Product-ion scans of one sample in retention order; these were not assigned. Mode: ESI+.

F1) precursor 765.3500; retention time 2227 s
```
703.477 (4)
566.312 (4)
565.349 (77)
564.393 (52)
563.376 (100)
305.181 (15)
```

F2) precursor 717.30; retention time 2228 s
```
517.431 (22)
516.346 (81)
515.366 (100)
201.050 (11)
```

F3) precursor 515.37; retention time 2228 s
```
287.291 (5)
286.283 (25)
285.220 (100)
241.257 (4)
213.157 (14)
211.136 (15)
198.979 (4)
187.053 (6)
185.204 (5)
180.959 (4)
173.098 (5)
170.999 (15)
169.100 (6)
161.115 (7)
159.066 (8)
157.093 (10)
145.116 (5)
143.060 (6)
```

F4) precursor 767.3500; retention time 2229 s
```
704.380 (8)
567.375 (77)
566.403 (100)
565.421 (33)
564.345 (8)
```

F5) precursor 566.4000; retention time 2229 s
```
335.190 (100)
319.282 (18)
318.235 (18)
317.278 (69)
308.215 (42)
307.218 (96)
306.279 (44)
305.344 (31)
261.186 (19)
231.234 (21)
227.077 (18)
213.192 (32)
199.136 (18)
187.144 (18)
173.120 (24)
171.174 (27)
161.107 (18)
158.948 (22)
```

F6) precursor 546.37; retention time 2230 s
```
529.364 (29)
528.356 (100)
370.256 (4)
290.198 (4)
237.176 (7)
236.097 (86)
```

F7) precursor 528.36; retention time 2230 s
```
509.120 (4)
469.323 (15)
426.370 (35)
425.320 (100)
328.317 (4)
201.136 (8)
200.081 (43)
162.153 (5)
```

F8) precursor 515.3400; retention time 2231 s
```
285.238 (100)
231.200 (4)
229.193 (4)
213.125 (13)
211.058 (14)
187.123 (5)
185.151 (5)
173.150 (4)
171.095 (10)
159.146 (6)
157.043 (6)
147.011 (4)
143.008 (6)
```

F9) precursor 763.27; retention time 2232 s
```
564.317 (18)
563.341 (100)
305.183 (17)
```

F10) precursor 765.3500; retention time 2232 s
```
703.332 (5)
565.340 (67)
564.332 (45)
563.367 (100)
305.170 (12)
```

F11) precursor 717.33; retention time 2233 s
```
517.408 (29)
516.401 (100)
515.440 (47)
200.995 (10)
```

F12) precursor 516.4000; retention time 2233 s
```
287.326 (12)
286.229 (73)
285.183 (100)
252.301 (7)
227.128 (7)
214.137 (11)
213.133 (13)
212.194 (13)
211.162 (14)
187.117 (8)
185.104 (8)
171.024 (11)
169.090 (7)
159.086 (7)
157.124 (11)
155.199 (7)
147.098 (6)
144.987 (8)
```

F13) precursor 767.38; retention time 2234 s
```
704.392 (9)
567.351 (75)
566.336 (100)
565.348 (25)
564.545 (12)
```

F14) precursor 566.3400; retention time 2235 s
```
337.350 (69)
336.246 (69)
335.190 (72)
319.281 (22)
318.237 (40)
317.231 (54)
309.209 (22)
308.266 (58)
307.279 (100)
306.243 (33)
305.275 (50)
213.167 (30)
187.080 (24)
185.074 (37)
175.218 (21)
172.964 (26)
161.137 (23)
159.097 (31)
```

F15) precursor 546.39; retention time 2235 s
```
529.359 (34)
528.324 (100)
290.215 (5)
237.127 (8)
236.082 (92)
162.122 (4)
```

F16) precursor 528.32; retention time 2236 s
```
469.328 (24)
426.324 (25)
425.252 (100)
271.951 (6)
228.232 (6)
218.102 (8)
216.212 (8)
209.167 (5)
201.109 (11)
199.950 (57)
```

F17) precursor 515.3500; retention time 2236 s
```
313.365 (4)
287.259 (4)
285.168 (100)
229.260 (7)
227.059 (6)
213.082 (16)
211.091 (11)
199.140 (6)
187.188 (6)
185.100 (6)
183.080 (4)
173.068 (4)
171.037 (13)
169.114 (6)
159.083 (5)
156.912 (11)
144.890 (8)
143.059 (6)
```

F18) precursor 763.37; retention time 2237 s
```
564.315 (21)
563.325 (100)
305.205 (18)
```

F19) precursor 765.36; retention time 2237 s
```
703.506 (4)
566.325 (8)
565.393 (76)
564.412 (61)
563.349 (100)
306.256 (4)
305.141 (14)
```

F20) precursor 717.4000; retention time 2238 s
```
517.376 (29)
516.354 (100)
515.373 (32)
200.948 (8)
```

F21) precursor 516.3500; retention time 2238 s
```
313.238 (6)
287.281 (9)
286.165 (53)
285.196 (100)
231.013 (7)
214.110 (7)
213.115 (15)
211.227 (10)
199.112 (6)
187.142 (7)
185.113 (9)
173.203 (9)
171.083 (11)
169.145 (6)
161.133 (7)
159.080 (10)
157.078 (9)
143.047 (6)
```

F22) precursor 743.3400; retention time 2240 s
```
544.419 (12)
543.422 (100)
542.547 (13)
285.219 (4)
```

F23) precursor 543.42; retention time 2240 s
```
313.131 (88)
311.233 (8)
286.283 (6)
285.189 (100)
283.198 (10)
241.125 (4)
239.136 (6)
227.207 (5)
213.063 (10)
211.155 (4)
199.024 (6)
187.144 (5)
185.168 (10)
173.000 (5)
171.118 (7)
159.067 (4)
157.137 (7)
```

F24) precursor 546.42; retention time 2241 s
```
529.404 (33)
528.295 (100)
237.112 (9)
236.091 (78)
```

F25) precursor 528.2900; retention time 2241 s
```
508.281 (8)
469.271 (18)
426.406 (22)
425.250 (100)
392.381 (4)
200.125 (38)
181.235 (5)
162.025 (7)
```

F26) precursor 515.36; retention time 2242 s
```
286.185 (8)
285.227 (100)
231.210 (5)
227.161 (6)
213.141 (13)
211.122 (18)
209.064 (4)
187.176 (5)
185.113 (14)
183.108 (6)
181.074 (7)
172.948 (5)
171.038 (13)
169.024 (4)
159.200 (5)
157.020 (9)
147.006 (8)
145.070 (7)
```

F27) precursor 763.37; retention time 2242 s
```
564.331 (28)
563.321 (100)
561.285 (4)
305.146 (17)
```

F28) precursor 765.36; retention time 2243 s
```
703.433 (5)
565.364 (55)
564.405 (42)
563.382 (100)
305.160 (14)
```

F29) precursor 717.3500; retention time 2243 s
```
517.465 (26)
516.410 (100)
515.421 (45)
200.955 (8)
```

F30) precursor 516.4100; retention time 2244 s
```
339.288 (7)
288.281 (8)
287.266 (10)
286.193 (76)
285.212 (100)
227.132 (11)
213.054 (9)
212.110 (9)
211.084 (17)
200.234 (6)
187.173 (8)
185.100 (6)
172.983 (9)
172.154 (7)
171.120 (12)
159.111 (9)
157.061 (6)
145.082 (7)
```

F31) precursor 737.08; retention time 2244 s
```
675.322 (100)
537.333 (18)
536.362 (9)
535.339 (20)
```

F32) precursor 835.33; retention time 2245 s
```
773.365 (12)
772.525 (7)
737.124 (16)
675.337 (6)
635.330 (100)
359.318 (31)
```

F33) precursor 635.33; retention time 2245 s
```
361.211 (14)
359.228 (100)
341.337 (11)
303.199 (7)
261.146 (5)
```

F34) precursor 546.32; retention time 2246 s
```
529.440 (35)
528.327 (100)
370.219 (4)
290.181 (5)
237.031 (8)
236.072 (90)
```

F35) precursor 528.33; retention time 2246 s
```
470.286 (8)
469.355 (11)
426.456 (7)
425.162 (100)
328.655 (6)
253.212 (5)
223.103 (4)
200.113 (49)
179.091 (5)
```

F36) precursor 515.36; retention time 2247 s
```
285.167 (100)
269.190 (4)
227.179 (7)
213.155 (20)
211.091 (17)
199.121 (9)
187.072 (6)
185.102 (11)
181.042 (5)
173.152 (9)
171.120 (12)
161.059 (5)
159.064 (4)
157.133 (6)
145.040 (6)
143.074 (7)
141.044 (4)
```

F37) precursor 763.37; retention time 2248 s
```
564.398 (18)
563.383 (100)
562.484 (7)
561.282 (5)
305.167 (17)
```

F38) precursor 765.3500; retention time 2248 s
```
703.284 (5)
565.383 (51)
564.418 (43)
563.410 (100)
305.163 (15)
```

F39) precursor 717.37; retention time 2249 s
```
517.365 (28)
516.361 (100)
515.387 (32)
200.914 (7)
```

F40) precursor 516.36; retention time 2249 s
```
287.201 (8)
286.268 (49)
285.162 (100)
214.158 (8)
213.148 (15)
212.092 (8)
211.125 (13)
189.009 (6)
185.068 (10)
181.056 (7)
173.071 (5)
172.041 (6)
171.158 (9)
158.991 (7)
157.109 (9)
147.101 (5)
145.105 (8)
143.037 (7)
```

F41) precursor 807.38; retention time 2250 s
```
745.157 (17)
608.442 (6)
607.378 (100)
359.245 (39)
```

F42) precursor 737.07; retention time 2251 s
```
735.475 (4)
675.348 (100)
663.383 (5)
537.343 (36)
536.309 (19)
535.313 (54)
201.057 (4)
```

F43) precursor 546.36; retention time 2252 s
```
529.319 (36)
528.357 (100)
425.293 (5)
370.300 (4)
290.253 (5)
237.173 (7)
236.112 (90)
```

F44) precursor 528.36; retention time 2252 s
```
510.026 (5)
501.529 (5)
469.171 (6)
426.374 (25)
425.266 (100)
393.210 (5)
228.071 (4)
218.186 (5)
217.219 (4)
199.912 (83)
191.211 (5)
182.880 (11)
170.144 (5)
169.217 (5)
152.964 (4)
145.037 (4)
144.081 (6)
```

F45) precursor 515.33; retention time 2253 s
```
287.178 (5)
285.175 (100)
269.194 (4)
251.199 (4)
227.090 (6)
213.176 (17)
211.112 (11)
195.015 (4)
186.937 (6)
185.115 (9)
181.087 (5)
175.060 (4)
172.988 (5)
170.999 (17)
159.063 (10)
157.035 (9)
145.068 (5)
141.070 (5)
```

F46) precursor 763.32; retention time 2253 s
```
564.412 (12)
563.293 (100)
561.302 (13)
305.160 (21)
```

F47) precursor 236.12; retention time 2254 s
```
177.172 (14)
160.086 (4)
159.168 (22)
144.923 (7)
144.102 (100)
140.987 (4)
129.026 (8)
103.067 (5)
100.041 (43)
87.038 (19)
84.937 (7)
```

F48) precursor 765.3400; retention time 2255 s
```
703.432 (9)
566.451 (5)
565.375 (66)
564.372 (51)
563.330 (100)
305.167 (15)
```

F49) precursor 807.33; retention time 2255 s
```
745.307 (14)
744.490 (5)
607.401 (100)
359.241 (37)
```

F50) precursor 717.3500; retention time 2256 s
```
517.414 (30)
516.387 (100)
515.354 (33)
200.929 (8)
```

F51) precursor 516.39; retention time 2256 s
```
287.225 (8)
286.200 (72)
285.249 (100)
269.330 (7)
230.925 (5)
229.241 (5)
227.185 (6)
214.105 (11)
213.245 (9)
212.130 (6)
211.127 (13)
186.082 (5)
185.109 (9)
171.167 (12)
159.060 (6)
157.063 (7)
145.137 (7)
143.035 (5)
```

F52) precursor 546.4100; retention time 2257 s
```
529.362 (39)
528.301 (100)
442.414 (4)
370.281 (5)
290.195 (4)
237.130 (11)
236.101 (96)
```

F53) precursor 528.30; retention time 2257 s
```
469.402 (19)
444.510 (10)
426.345 (14)
425.271 (100)
359.331 (6)
200.161 (28)
187.050 (15)
180.921 (9)
162.033 (5)
```

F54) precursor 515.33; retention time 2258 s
```
339.336 (4)
286.935 (6)
285.263 (100)
231.208 (4)
227.178 (5)
212.969 (11)
211.122 (15)
208.981 (4)
187.086 (7)
185.164 (9)
173.110 (6)
171.045 (13)
161.057 (6)
159.084 (7)
157.078 (10)
155.134 (4)
145.035 (6)
143.084 (5)
```

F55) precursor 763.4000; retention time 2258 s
```
564.397 (26)
563.364 (100)
562.623 (13)
561.443 (7)
306.262 (5)
305.261 (19)
```

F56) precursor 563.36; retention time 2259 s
```
306.283 (16)
305.190 (100)
241.167 (11)
185.049 (7)
173.143 (6)
159.044 (6)
```

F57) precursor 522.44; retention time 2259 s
```
505.314 (24)
504.391 (79)
503.574 (9)
401.270 (5)
290.174 (6)
237.161 (11)
236.101 (100)
144.124 (6)
```

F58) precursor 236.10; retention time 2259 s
```
176.908 (4)
158.968 (10)
145.057 (8)
143.995 (100)
141.063 (17)
129.048 (21)
102.895 (6)
101.087 (5)
100.093 (75)
86.934 (11)
85.106 (8)
```

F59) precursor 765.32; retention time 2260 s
```
703.464 (6)
565.370 (62)
564.420 (42)
563.369 (100)
306.267 (4)
305.213 (13)
```

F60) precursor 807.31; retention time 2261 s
```
745.368 (12)
744.557 (5)
621.345 (4)
608.422 (8)
607.400 (100)
359.216 (38)
```

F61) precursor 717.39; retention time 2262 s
```
517.363 (27)
516.380 (100)
515.403 (34)
200.994 (8)
```

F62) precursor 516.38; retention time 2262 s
```
287.173 (12)
286.251 (56)
285.224 (100)
228.256 (5)
227.257 (7)
213.188 (11)
212.024 (7)
211.116 (12)
199.130 (6)
186.992 (6)
184.963 (11)
173.107 (7)
171.079 (12)
159.093 (9)
158.075 (5)
157.057 (7)
145.043 (5)
143.095 (8)
```

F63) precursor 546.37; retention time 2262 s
```
529.363 (30)
528.364 (100)
370.246 (5)
290.198 (6)
237.159 (8)
236.096 (88)
```

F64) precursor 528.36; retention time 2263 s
```
469.542 (6)
428.291 (7)
426.288 (16)
425.293 (100)
251.146 (5)
247.094 (4)
218.117 (6)
215.115 (4)
210.072 (5)
201.106 (5)
200.077 (41)
171.122 (8)
```

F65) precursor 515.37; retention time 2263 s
```
285.171 (100)
269.234 (5)
251.157 (5)
229.244 (5)
227.090 (5)
213.085 (13)
211.127 (18)
199.109 (6)
187.113 (5)
185.022 (8)
183.104 (6)
181.103 (5)
173.009 (5)
171.057 (14)
159.048 (9)
157.011 (5)
147.056 (5)
145.070 (5)
```

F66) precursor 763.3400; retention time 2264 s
```
564.410 (8)
563.301 (100)
561.320 (16)
305.224 (20)
```

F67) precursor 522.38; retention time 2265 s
```
505.384 (21)
504.344 (79)
503.497 (8)
290.170 (8)
237.057 (10)
236.054 (100)
144.002 (4)
```

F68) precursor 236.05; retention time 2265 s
```
177.956 (4)
176.850 (10)
159.028 (9)
144.073 (100)
128.997 (5)
102.871 (6)
101.082 (6)
100.079 (46)
86.914 (9)
85.001 (10)
72.896 (6)
```

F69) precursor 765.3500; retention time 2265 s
```
703.438 (8)
565.368 (57)
564.382 (40)
563.368 (100)
305.164 (13)
```

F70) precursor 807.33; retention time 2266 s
```
745.346 (12)
744.651 (5)
608.514 (8)
607.409 (100)
359.242 (36)
```

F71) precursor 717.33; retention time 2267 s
```
517.355 (33)
516.384 (100)
515.388 (33)
200.941 (7)
```

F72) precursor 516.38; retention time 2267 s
```
287.072 (6)
286.280 (69)
285.263 (100)
269.223 (8)
227.109 (7)
224.110 (6)
214.134 (8)
213.116 (10)
212.136 (8)
211.105 (15)
198.931 (8)
187.190 (9)
185.129 (15)
183.023 (6)
172.956 (7)
171.058 (5)
146.020 (6)
145.180 (9)
```

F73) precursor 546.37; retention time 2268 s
```
529.374 (31)
528.358 (100)
442.322 (5)
370.211 (5)
237.170 (9)
236.089 (85)
```

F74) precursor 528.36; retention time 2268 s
```
469.509 (4)
426.385 (25)
425.343 (100)
248.145 (4)
213.948 (4)
200.158 (49)
183.191 (4)
162.146 (7)
147.053 (5)
```

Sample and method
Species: Ostreococcus marinus
Mass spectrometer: LTQ XL
Preparation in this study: Total lipid extracts of phytoplankton cultures analysed by LC-MS on an LTQ XL in positive ion mode.
Method: LTQ XL, positive mode
Extract: total lipid extract
Data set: Eukaryotic marine phytoplankton cultures total lipid extracts positive mode
